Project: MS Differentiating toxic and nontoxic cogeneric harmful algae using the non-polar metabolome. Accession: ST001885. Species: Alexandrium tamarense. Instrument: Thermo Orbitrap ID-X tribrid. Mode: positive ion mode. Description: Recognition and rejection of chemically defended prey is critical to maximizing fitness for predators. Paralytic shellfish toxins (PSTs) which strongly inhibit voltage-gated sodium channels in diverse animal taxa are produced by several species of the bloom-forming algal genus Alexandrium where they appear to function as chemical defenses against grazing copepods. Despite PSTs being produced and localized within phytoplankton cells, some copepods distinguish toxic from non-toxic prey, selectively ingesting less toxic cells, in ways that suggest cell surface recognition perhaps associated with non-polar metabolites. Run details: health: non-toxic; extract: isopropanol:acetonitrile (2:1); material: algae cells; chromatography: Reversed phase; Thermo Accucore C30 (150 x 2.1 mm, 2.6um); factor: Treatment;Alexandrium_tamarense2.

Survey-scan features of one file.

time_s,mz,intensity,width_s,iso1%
392,918.698,9.1e5,4,69
392,856.703,8.3e5,5,58
392,792.614,7.6e5,5,61
393,1254.866,2.4e6,4,68
394,868.703,4.9e5,4,68
394,774.624,4.8e5,3,43
394,826.713,1.9e6,4,57
394,1116.771,1.5e6,3,85
394,840.671,1.4e6,4,57
394,978.776,1.4e6,4,66
394,1372.832,9.8e5,4,76
394,1004.734,7.0e5,7,85
394,742.656,5.5e5,3,48
394,876.729,5.1e5,3,45
394,1006.807,5.1e5,6,63
395,885.600,4.2e6,4,70
395,950.723,3.9e6,3,72
395,868.645,2.7e6,4,70
395,964.739,2.4e6,3,81
395,1355.805,1.2e6,4,90
395,907.656,8.9e5,3,-
395,892.645,1.6e6,3,80
395,852.671,6.6e5,4,63
395,978.718,4.7e5,4,-
396,972.729,1.3e6,12,86
396,832.645,9.9e5,3,55
396,675.604,8.7e5,4,41
396,703.564,8.3e5,4,52
396,726.640,8.0e5,4,69
396,701.619,6.7e5,3,36
396,1194.785,5.3e5,4,56
396,728.583,5.0e5,3,51
396,780.672,4.9e5,3,60
396,1034.802,4.7e5,6,66
396,944.755,3.5e6,3,69
396,921.679,2.4e6,4,66
396,856.645,1.3e6,4,70
396,943.737,7.7e5,4,54
396,972.786,6.4e5,3,76
396,762.625,4.8e5,4,56
397,1012.818,7.9e5,8,67
397,748.567,6.8e5,5,62
397,568.530,1.1e6,5,42
397,638.608,7.8e5,4,47
397,596.561,6.3e5,4,39
398,551.503,1.2e6,4,47
399,971.695,4.0e6,3,66
399,886.713,2.2e6,4,65
399,854.687,1.0e6,7,52
399,928.760,9.7e5,3,82
399,997.710,8.2e5,4,68
399,458.420,6.0e5,11,-
399,1076.849,3.2e6,3,75
399,798.640,1.3e6,5,64
399,800.604,1.2e6,2,-
399,1369.821,1.1e6,3,63
399,1386.848,1.0e6,3,69
399,1022.802,9.2e5,4,69
399,822.682,8.4e5,4,54
399,1026.833,5.6e5,7,-
400,1020.786,1.3e6,3,64
400,932.734,6.1e5,2,-
400,883.643,6.0e5,3,55
400,1250.917,6.0e5,4,76
400,879.691,1.5e6,8,-
400,906.776,1.3e6,4,67
400,1099.709,1.2e6,3,63
400,942.739,1.1e6,9,64
400,761.641,8.9e5,3,51
400,1144.802,7.1e5,3,-
400,947.717,6.8e5,19,-
400,970.771,6.3e5,6,-
400,1121.691,5.2e5,2,66
400,1092.771,5.1e5,4,63
400,862.714,4.8e5,4,69
401,818.630,9.9e5,3,52
401,618.525,8.8e5,3,54
401,874.713,6.0e5,4,-
401,858.661,6.8e5,3,-
402,904.703,3.1e6,11,63
402,878.687,3.1e6,7,-
402,906.260,3.0e6,3,71
402,934.692,2.8e6,3,72
402,976.739,2.5e6,3,83
402,911.696,2.5e6,3,-
402,990.755,1.9e6,3,58
402,911.617,1.9e6,4,69
402,598.577,1.5e6,3,50
402,1120.769,1.4e6,4,72
402,806.687,1.1e6,4,56
402,692.583,9.6e5,4,42
402,740.640,9.3e5,3,38
402,974.781,7.8e5,4,62
402,842.630,7.6e5,4,58
402,698.572,7.3e5,3,-
402,878.745,6.6e5,5,61
402,784.625,6.5e5,7,63
402,953.684,4.9e5,8,53
402,902.745,4.7e5,4,-
402,966.755,2.3e6,3,-
402,904.761,1.5e6,3,60
402,898.714,1.3e6,8,70
402,994.723,1.1e6,3,62
402,928.703,9.7e5,7,51
402,884.755,7.7e5,3,61
402,910.714,5.7e5,6,79
402,948.765,5.1e5,3,-
402,974.839,4.8e5,4,45
403,948.729,3.3e6,7,54
403,872.698,1.4e6,6,-
403,1332.913,8.6e5,3,101
403,954.718,8.1e5,9,78
403,857.649,7.1e5,3,-
403,742.598,1.4e6,4,59
403,782.645,8.6e5,5,66
403,874.713,7.5e5,4,-
403,974.673,6.0e5,4,53
403,1002.698,5.7e5,3,82
403,1502.984,5.2e5,3,96
403,1025.763,5.0e5,8,100
403,998.744,4.9e5,20,-
403,768.651,4.7e5,4,-
404,680.703,2.4e6,4,47
404,1047.819,1.1e6,4,84
404,858.718,6.3e5,5,-
404,1289.864,5.6e5,3,71
405,593.598,3.6e6,3,42
405,1118.787,2.9e6,3,86
405,880.703,2.3e6,4,-
405,694.719,1.8e6,4,45
405,1761.403,1.2e6,3,133
405,884.698,1.2e6,4,61
405,1787.419,1.1e6,2,98
405,664.588,9.3e5,3,-
405,1122.785,8.6e5,4,68
405,1038.833,7.9e5,3,75
405,1001.541,5.9e5,3,-
405,968.791,5.2e5,5,-
405,864.672,5.2e5,3,66
405,812.698,2.8e6,4,51
405,1777.355,7.2e5,3,145
405,873.701,6.0e5,7,-
405,877.675,6.0e5,4,-
405,846.719,5.6e5,9,59
406,962.802,4.1e6,4,62
406,976.818,2.7e6,4,84
406,930.661,5.7e5,4,-
406,1150.886,4.8e5,3,-
406,887.616,4.2e6,3,56
406,1094.787,3.9e6,3,66
406,932.733,3.5e6,8,-
406,1382.929,1.8e6,3,82
406,1004.791,1.7e6,3,58
406,880.724,1.7e6,3,62
406,938.721,1.1e6,3,55
406,1018.807,1.1e6,4,79
406,1020.738,7.7e5,3,59
406,1748.291,7.5e5,2,81
406,810.639,6.6e5,2,-
406,1030.807,6.1e5,3,-
406,980.734,5.6e5,9,52
406,960.730,5.4e5,4,79
406,828.672,5.3e5,4,-
406,1002.543,5.3e5,2,-
407,880.703,3.7e6,4,55
407,906.740,2.3e6,3,54
407,804.672,1.6e6,4,49
407,924.729,1.5e6,13,69
407,173.448,9.0e5,8,-
407,820.703,8.6e5,6,-
407,874.750,6.5e5,4,55
407,802.656,6.4e5,4,37
407,824.698,5.9e5,3,-
407,905.685,5.5e5,3,-
407,974.744,2.6e6,8,64
407,959.687,2.2e6,4,55
407,1797.303,1.4e6,3,110
407,844.645,1.3e6,4,66
407,780.672,1.3e6,3,60
407,750.559,9.3e5,17,-
407,951.784,7.8e5,5,-
407,950.780,7.4e5,5,-
407,970.807,6.5e5,3,-
407,764.574,5.9e5,29,-
407,926.781,4.9e5,12,-
408,992.770,3.3e6,3,65
408,911.686,2.2e6,3,-
408,1847.319,1.9e6,3,141
408,988.739,1.8e6,3,64
408,740.640,1.5e6,3,50
408,1028.849,1.3e6,4,67
408,937.711,1.3e6,4,-
408,1823.319,9.5e5,3,119
408,647.459,8.1e5,3,-
408,1192.933,7.3e5,2,79
408,974.723,6.6e5,3,-
408,850.750,5.9e5,3,52
408,927.785,4.7e5,10,-
408,944.755,4.3e6,4,61
408,896.677,3.0e6,6,63
